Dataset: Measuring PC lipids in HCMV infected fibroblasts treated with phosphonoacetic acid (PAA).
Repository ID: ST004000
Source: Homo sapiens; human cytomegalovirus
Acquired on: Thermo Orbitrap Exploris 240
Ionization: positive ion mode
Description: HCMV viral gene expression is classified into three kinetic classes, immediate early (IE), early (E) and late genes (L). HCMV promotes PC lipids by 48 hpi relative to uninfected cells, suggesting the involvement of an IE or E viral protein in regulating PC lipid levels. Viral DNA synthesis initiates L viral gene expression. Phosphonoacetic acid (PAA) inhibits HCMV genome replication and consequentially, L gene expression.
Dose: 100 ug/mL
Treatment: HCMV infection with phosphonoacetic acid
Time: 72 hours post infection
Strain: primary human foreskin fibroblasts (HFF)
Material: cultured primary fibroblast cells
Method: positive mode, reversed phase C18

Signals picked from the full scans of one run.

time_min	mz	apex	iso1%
19.89	733.4522	6.8e4	-
19.90	485.4672	8.6e4	-
19.92	274.2740	1.2e5	-
19.94	561.1594	6.3e4	-
19.94	581.8301	6.0e4	-
19.95	593.5979	9.0e4	-
19.95	658.5098	8.0e4	-
19.95	574.4460	7.0e4	-
19.97	530.4200	8.6e4	-
19.97	496.4198	8.5e4	-
19.99	207.1856	8.8e4	-
20.00	298.2112	6.8e4	-
20.02	738.5496	8.7e4	-
20.05	221.1172	8.9e4	-
20.05	515.8910	6.1e4	-
20.05	262.0502	6.0e4	-
20.07	778.5896	1.2e5	-
20.08	467.4936	8.9e4	-
20.08	236.1726	7.4e4	-
20.10	447.3468	1.1e5	-
20.10	907.2601	6.0e4	-
20.11	614.4833	7.4e4	-
20.11	561.4340	6.9e4	-
20.11	295.9566	6.1e4	-
20.11	712.4864	6.0e4	-
20.13	248.0255	1.1e5	-
20.13	680.7028	7.6e4	-
20.13	862.6467	7.5e4	-
20.13	707.4907	7.2e4	-
20.16	906.2591	9.1e4	-
20.18	540.4467	9.3e4	-
20.18	517.4467	8.7e4	-
20.18	533.4028	7.3e4	-
20.18	210.1851	6.8e4	-
20.19	590.4331	2.2e5	-
20.19	544.4358	2.0e5	-
20.19	546.4513	1.3e5	-
20.19	266.2226	9.6e4	-
20.19	468.3890	9.4e4	-
20.19	578.4414	8.0e4	-
20.19	211.1935	7.6e4	-
20.19	220.2060	6.9e4	-
20.23	277.1797	1.1e5	-
20.24	489.3126	1.0e5	-
20.24	872.6505	9.4e4	-
20.24	547.4184	6.7e4	-
20.24	612.1818	6.0e4	-
20.27	561.4342	7.9e4	-
20.27	719.4365	7.1e4	-
20.27	685.4355	6.1e4	-
20.29	238.1025	8.6e4	-
20.29	482.8915	7.0e4	-
20.31	217.1071	8.4e4	-
20.32	559.4934	1.0e5	-
20.32	209.0808	8.2e4	-
20.32	221.1172	8.1e4	-
20.32	507.4237	7.8e4	-
20.32	213.2043	7.7e4	-
20.35	533.4392	9.7e4	-
20.35	614.4830	8.6e4	-
20.35	779.5579	6.9e4	-
20.37	379.9165	7.8e4	-
20.37	589.7597	6.5e4	-
20.39	324.2468	1.1e5	-
20.39	762.2198	7.5e4	-
20.40	577.4209	1.1e5	-
20.40	520.4357	8.5e4	-
20.40	556.4415	7.7e4	-
20.40	237.1960	7.0e4	-
20.42	694.7185	9.8e4	-
20.42	536.1651	7.0e4	-
20.42	394.3469	6.7e4	-
20.42	482.0210	6.5e4	-
20.42	298.2112	6.3e4	-
20.45	408.7876	1.1e5	-
20.47	862.6468	8.4e4	-
20.48	593.5981	7.2e4	-
20.50	234.1853	8.9e4	-
20.50	220.2058	6.2e4	-
20.53	453.3670	9.1e4	-
20.53	238.1671	7.0e4	-
20.55	574.4465	1.0e5	-
20.55	610.6243	7.3e4	-
20.55	596.6084	6.8e4	-
20.55	352.8976	6.6e4	-
20.58	705.4209	9.1e4	-
20.58	733.4516	8.4e4	-
20.60	726.5020	9.8e4	-
20.60	266.2227	6.4e4	-
20.61	476.3735	7.7e4	-
20.61	547.4185	7.0e4	-
20.63	462.3579	6.6e4	-
20.64	532.3994	2.0e5	-
20.64	691.4049	1.2e5	-
20.64	444.4047	9.8e4	-
20.66	544.1374	8.1e4	-
20.66	304.2287	7.7e4	-
20.66	765.6076	7.0e4	-
20.69	300.0722	8.5e4	-
20.69	520.4355	7.0e4	-
20.69	762.2178	6.9e4	-
20.71	211.1936	8.7e4	-
20.71	702.8631	8.3e4	-
20.71	210.1852	6.9e4	-
20.71	377.9958	6.4e4	-
20.71	237.1960	6.0e4	-
20.72	835.2389	9.7e4	-
20.72	596.6086	8.8e4	-
20.74	530.4201	1.2e5	-
20.74	422.3267	7.6e4	-
20.76	216.1958	6.3e4	-
20.77	213.2042	6.7e4	-
20.79	467.4935	9.5e4	-
20.79	614.4834	8.7e4	-
20.80	217.1071	7.5e4	-
20.82	512.4156	6.6e4	-
20.84	677.3897	7.2e4	-
20.84	476.3735	6.9e4	-
20.84	533.4028	6.2e4	-
20.84	482.8916	6.2e4	-
20.85	317.2410	5.7e5	-
20.85	207.1856	8.1e4	-
20.87	266.2227	7.7e4	-
20.87	394.3468	6.3e4	-
20.88	338.2842	1.2e5	-
20.88	699.2552	9.0e4	-
20.88	906.2590	8.8e4	-
20.88	680.7023	7.7e4	-
20.88	575.1747	7.4e4	-
20.88	562.4017	6.7e4	-
20.88	561.4343	6.1e4	-
20.92	471.7956	1.3e5	-
20.92	712.4866	7.2e4	-
20.93	489.3129	8.3e4	-
20.93	556.4420	7.5e4	-
20.95	496.4200	1.0e5	-
20.96	719.4362	1.1e5	-
20.96	872.6509	1.0e5	-
20.96	512.4154	9.4e4	-
20.96	438.3786	8.7e4	-
20.98	468.0049	6.4e4	-
20.98	230.2115	6.1e4	-
21.00	641.8869	6.2e4	-
21.00	298.2112	6.0e4	-
21.01	626.2819	9.3e4	-
21.01	556.2550	6.7e4	-
21.01	610.6244	6.2e4	-
21.01	507.4232	6.1e4	-
21.03	526.4310	1.9e5	-
21.03	705.4207	8.6e4	-
21.03	687.2014	7.1e4	-
21.05	311.2944	6.3e4	-
21.06	237.1962	8.7e4	-
21.06	467.4933	8.3e4	-
21.08	733.4516	9.4e4	-
21.08	485.4676	9.3e4	-
21.08	907.2600	8.6e4	-
21.08	558.4513	8.3e4	-
21.08	657.7476	6.8e4	-
21.09	355.0698	9.1e4	-
21.09	906.2592	8.4e4	-
21.09	596.6084	7.9e4	-
21.09	515.8908	6.1e4	-
21.11	362.9260	9.1e4	-
21.11	530.8690	8.9e4	-
21.11	422.3265	8.5e4	-
21.11	251.1641	6.9e4	-
21.13	707.4913	7.2e4	-
21.14	862.6468	9.9e4	-
21.14	564.4255	6.8e4	-
21.16	453.4779	1.0e5	-
21.16	236.1726	7.6e4	-
21.17	559.4934	6.9e4	-
21.19	228.2321	2.0e5	-
21.19	266.2227	8.1e4	-
21.21	490.3889	1.3e5	-
21.21	562.4016	8.3e4	-
21.21	300.0721	6.7e4	-
21.21	556.2547	6.1e4	-
21.21	465.8417	6.0e4	-
21.24	719.4360	1.2e5	-
21.24	467.4935	1.1e5	-
21.24	699.2553	7.6e4	-
21.24	210.1851	6.3e4	-
21.29	815.5848	7.4e4	-
21.30	238.1025	7.1e4	-
21.32	540.4469	7.0e4	-
21.33	363.9441	9.2e4	-
21.35	224.2008	6.8e4	-
21.37	410.7880	9.4e4	-
21.37	215.2198	6.5e4	-
21.38	419.3157	9.0e4	-
21.38	574.4467	6.7e4	-
21.40	680.7028	8.9e4	-
21.40	298.2112	7.9e4	-
21.40	561.4341	7.6e4	-
21.40	520.4358	6.4e4	-
21.41	570.4572	1.5e5	-
21.41	724.5338	9.9e4	-
21.43	511.8471	2.5e5	-
21.43	479.8937	9.9e4	-
21.43	738.5490	7.6e4	-
21.45	571.9047	6.0e4	-
21.45	326.2169	6.0e4	-
21.46	547.4182	9.8e4	-
21.46	213.2043	6.4e4	-
21.46	625.2354	6.2e4	-
21.48	596.6088	9.0e4	-
21.48	835.2388	8.8e4	-
21.48	220.2060	8.0e4	-
21.48	476.3733	6.6e4	-
21.49	439.4621	1.3e5	-
21.49	562.4016	1.1e5	-
21.49	371.1014	7.6e4	-
21.49	575.1753	7.1e4	-
21.51	531.8527	1.4e5	-
21.51	559.4935	8.5e4	-
21.51	240.2323	6.9e4	-
21.51	507.4234	6.8e4	-
21.53	573.8999	2.4e5	-
21.53	423.3258	1.1e5	-
21.53	566.8882	9.8e4	-
21.53	468.0051	7.7e4	-
21.53	234.1852	7.3e4	-
21.53	765.6076	6.5e4	-
21.54	257.1875	4.0e5	-
21.54	214.2165	3.5e5	-
21.54	514.8448	2.0e5	-
21.54	719.4361	1.1e5	-
21.54	221.1172	9.1e4	-
21.56	207.1855	9.0e4	-
21.56	489.3131	8.1e4	-
21.56	533.4025	7.1e4	-
21.56	687.2019	7.1e4	-
21.58	531.4622	6.8e4	-
21.58	223.1805	6.6e4	-
21.59	422.8392	9.4e4	-
21.59	352.8977	6.5e4	-
21.59	657.7467	6.3e4	-
21.61	481.8890	4.2e5	-
21.61	470.8116	2.4e5	-
21.61	591.4363	9.8e4	-
21.61	574.4468	9.6e4	-
21.61	520.4355	8.1e4	-
21.61	298.2113	7.3e4	-
21.61	862.6473	6.6e4	-
21.61	727.5053	6.2e4	-
21.61	512.8485	6.1e4	-
21.62	467.8368	2.7e5	-
21.62	447.3468	9.7e4	-
21.62	453.4779	7.8e4	-
21.64	521.7722	1.7e5	-
21.64	468.3890	1.0e5	-
21.64	213.2043	6.8e4	-
21.66	581.8299	1.1e5	-
21.66	266.2227	8.2e4	-
21.66	462.3577	6.1e4	-
21.67	705.4210	1.1e5	-
21.67	804.6046	8.0e4	-
21.70	306.2904	9.6e4	-
21.70	226.1590	6.2e4	-
21.72	285.1539	1.8e5	-
21.72	641.8873	8.6e4	-
21.72	476.3737	6.1e4	-
21.74	472.4360	1.8e5	-
21.74	453.7849	1.6e5	-
21.74	379.0139	9.5e4	-
21.74	530.8689	9.1e4	-
21.74	550.2592	7.9e4	-
21.74	496.4197	7.7e4	-
21.74	238.1026	6.7e4	-
21.74	485.4673	6.4e4	-
21.74	298.2112	6.3e4	-
21.75	677.3894	6.6e4	-
21.75	712.4860	6.4e4	-
21.77	535.8243	1.4e5	-
21.77	589.7596	1.2e5	-
21.77	482.8914	1.1e5	-
21.77	835.2392	9.2e4	-
21.77	444.4047	9.0e4	-
21.77	510.0521	8.4e4	-
21.77	614.4833	8.2e4	-
21.77	304.2286	7.7e4	-
21.77	241.2219	6.3e4	-
21.78	467.3824	8.6e4	-
21.78	536.1654	6.9e4	-
21.80	237.1961	7.0e4	-
21.80	220.0393	6.6e4	-
21.80	217.1071	6.5e4	-
21.80	593.5975	6.4e4	-
21.80	388.2541	6.4e4	-
21.80	211.1936	6.4e4	-
21.82	207.1856	6.8e4	-
21.83	707.4908	8.8e4	-
21.83	694.7185	7.3e4	-
21.85	476.3065	5.8e5	22
21.85	592.3538	1.8e5	-
21.85	876.5314	1.5e5	60
21.85	1068.6460	1.4e5	63
21.85	432.2802	1.3e5	-
21.85	548.3273	1.1e5	-
21.85	1024.6209	1.1e5	-
21.85	832.5055	1.0e5	-
21.86	920.5572	1.7e5	-
21.86	636.3793	1.3e5	-
21.86	543.8419	9.6e4	-
21.86	578.3380	7.2e4	-
21.88	964.5840	1.4e5	67
21.88	680.4060	1.1e5	-
21.88	626.2819	9.5e4	-
21.88	1112.6725	8.8e4	-
21.88	639.8991	6.8e4	-
21.88	768.4590	6.7e4	-
21.88	1008.6100	6.2e4	-
21.90	652.4113	4.7e5	31
21.90	587.8682	9.4e4	-
21.90	724.4327	8.8e4	-
21.91	696.4377	3.3e5	34
21.91	557.3483	9.6e4	-
21.91	379.2490	7.5e4	-
21.91	820.5212	6.3e4	-
21.93	430.9136	4.3e5	10
21.93	740.4639	3.0e5	27
21.93	609.8805	6.7e4	-
21.94	784.4896	1.9e5	62
21.94	515.8912	8.6e4	-
21.94	601.3744	6.6e4	-
21.94	266.2227	6.4e4	-
21.94	653.9067	6.4e4	-
21.94	578.4414	6.3e4	-
21.94	787.8409	6.2e4	-
21.96	828.5160	1.5e5	45
21.96	497.3813	9.8e4	-
21.96	974.8133	9.6e4	-
21.96	423.2751	9.5e4	32
21.96	208.2060	7.2e4	-
21.96	401.2619	7.0e4	-
21.96	534.3118	6.5e4	-
21.98	702.8632	2.4e5	-
21.98	770.8506	2.1e5	-
21.98	365.1054	1.5e5	-
21.98	445.2883	1.2e5	45
21.98	378.9002	8.4e4	-
21.98	352.8975	8.0e4	-
21.98	209.1649	6.2e4	-
21.99	634.8759	3.2e5	-
21.99	467.3012	1.7e5	59
21.99	489.8158	1.3e5	-
21.99	906.8254	1.0e5	-
21.99	960.5948	7.6e4	-
21.99	488.8724	6.4e4	-
21.99	718.8370	6.4e4	-
22.01	362.9262	3.7e5	-
22.01	838.8381	1.4e5	-
22.01	624.8473	1.2e5	-
22.01	872.5424	1.1e5	45
22.01	310.9128	9.7e4	-
22.01	760.8221	9.5e4	-
22.01	1004.6216	8.1e4	-
22.01	651.8663	7.3e4	-
22.03	294.9388	5.0e5	-
22.03	498.9009	2.6e5	-
22.03	569.3512	6.7e4	-
22.04	533.3405	2.4e5	51
22.04	511.3274	2.3e5	57
22.04	489.3142	2.0e5	-
22.04	916.5688	1.0e5	-
22.04	650.8498	9.1e4	-
22.06	566.8883	3.3e5	-
22.06	226.9515	2.3e5	-
22.06	555.3535	1.9e5	24
22.06	692.8346	9.7e4	-
22.06	295.9566	9.3e4	-
22.06	556.8596	9.1e4	-
22.06	514.8750	7.8e4	-
22.06	786.8249	6.5e4	-
22.06	503.3118	6.5e4	-
22.07	248.0255	7.0e4	-
22.07	1048.6475	6.6e4	-
22.07	583.8790	6.4e4	-
22.09	577.3669	2.0e5	60
22.09	582.8624	8.7e4	-
22.09	278.2454	7.7e4	-
22.09	284.9100	6.0e4	-
22.11	599.3797	2.2e5	55
22.11	621.3931	2.1e5	72
22.11	643.4061	1.7e5	57
22.11	665.4194	1.3e5	82
22.11	790.5593	1.0e5	38
22.11	555.8555	9.9e4	47
22.14	255.9781	6.3e4	-
22.17	323.9654	8.4e4	-
22.19	709.4456	1.1e5	30
22.19	687.4324	9.4e4	86
22.23	230.2114	8.7e4	-
22.27	216.1958	8.7e4	-
22.36	760.5851	2.8e5	-
22.36	732.5539	1.2e5	-
22.36	787.6044	7.0e4	-
22.45	306.8517	6.7e4	-
